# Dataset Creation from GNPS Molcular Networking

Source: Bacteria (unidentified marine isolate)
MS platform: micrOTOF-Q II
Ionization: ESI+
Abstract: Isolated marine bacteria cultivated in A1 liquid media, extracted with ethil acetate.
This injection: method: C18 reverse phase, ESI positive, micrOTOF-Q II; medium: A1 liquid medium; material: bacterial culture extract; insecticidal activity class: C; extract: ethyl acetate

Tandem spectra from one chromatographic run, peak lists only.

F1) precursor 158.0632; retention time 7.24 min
89.034[51]
99.019[35]
102.044[70]
103.046[41]
114.029[100]
117.022[7]
128.061[37]
130.057[42]

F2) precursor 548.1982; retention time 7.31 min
120.094[44]
262.125[40]
275.174[43]
284.134[45]
285.096[36]
286.101[36]
288.082[64]
291.240[46]
325.117[42]
326.166[44]
327.151[60]
328.173[100]
400.132[40]
546.230[44]

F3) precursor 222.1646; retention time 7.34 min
93.054[3]
96.069[3]
104.051[4]
107.064[3]
109.072[4]
114.033[13]
115.019[100]
116.026[8]
117.047[6]
121.071[13]
122.081[27]
133.072[4]
158.062[9]
163.123[13]

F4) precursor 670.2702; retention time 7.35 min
162.079[17]
280.094[100]
299.100[24]
317.084[30]
318.080[19]
333.036[25]
335.082[22]
358.116[20]
393.291[17]
409.169[19]
410.126[36]
411.115[21]
411.240[19]
412.144[21]

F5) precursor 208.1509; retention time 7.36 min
91.049[42]
94.061[47]
103.054[60]
105.058[26]
106.057[73]
107.065[25]
108.088[20]
111.090[20]
120.079[58]
121.072[62]
122.086[29]
133.074[100]
134.084[28]
149.110[61]

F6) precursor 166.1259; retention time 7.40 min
91.053[7]
93.037[7]
94.048[6]
95.053[16]
103.051[8]
104.065[10]
105.066[22]
108.070[8]
109.051[100]
111.053[13]
120.077[7]
122.078[7]
126.052[6]
149.107[8]

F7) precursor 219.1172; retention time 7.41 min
91.048[11]
103.048[14]
104.048[48]
105.056[12]
115.053[80]
116.050[34]
117.055[100]
118.063[33]
130.064[22]
131.061[9]
132.054[65]
133.050[13]
142.070[10]
160.077[25]

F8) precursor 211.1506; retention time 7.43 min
91.051[25]
98.052[26]
110.083[9]
113.040[7]
114.090[39]
115.054[100]
137.055[10]
138.123[13]
140.047[22]
141.061[11]
151.074[13]
154.069[11]
155.150[9]
195.089[10]

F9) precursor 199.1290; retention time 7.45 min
89.033[16]
91.049[33]
103.053[100]
104.050[84]
108.077[10]
109.086[9]
117.054[93]
118.062[56]
121.071[10]
123.088[9]
129.061[11]
130.063[48]
155.065[27]
158.080[16]

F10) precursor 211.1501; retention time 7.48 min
91.049[12]
97.061[9]
98.052[33]
109.080[8]
110.061[11]
114.089[100]
115.054[30]
137.070[16]
138.125[35]
151.078[9]
153.062[7]
154.075[20]
155.151[9]
183.146[10]

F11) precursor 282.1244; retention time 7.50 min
96.040[100]
97.046[4]
103.050[4]
116.050[4]
120.079[8]
130.064[9]
131.057[9]
132.064[22]
138.053[4]
145.077[4]
147.091[86]
262.090[13]
263.099[6]
265.126[10]

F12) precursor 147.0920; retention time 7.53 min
76.938[20]
92.059[26]
104.047[100]
117.086[40]
130.893[10]
131.066[45]
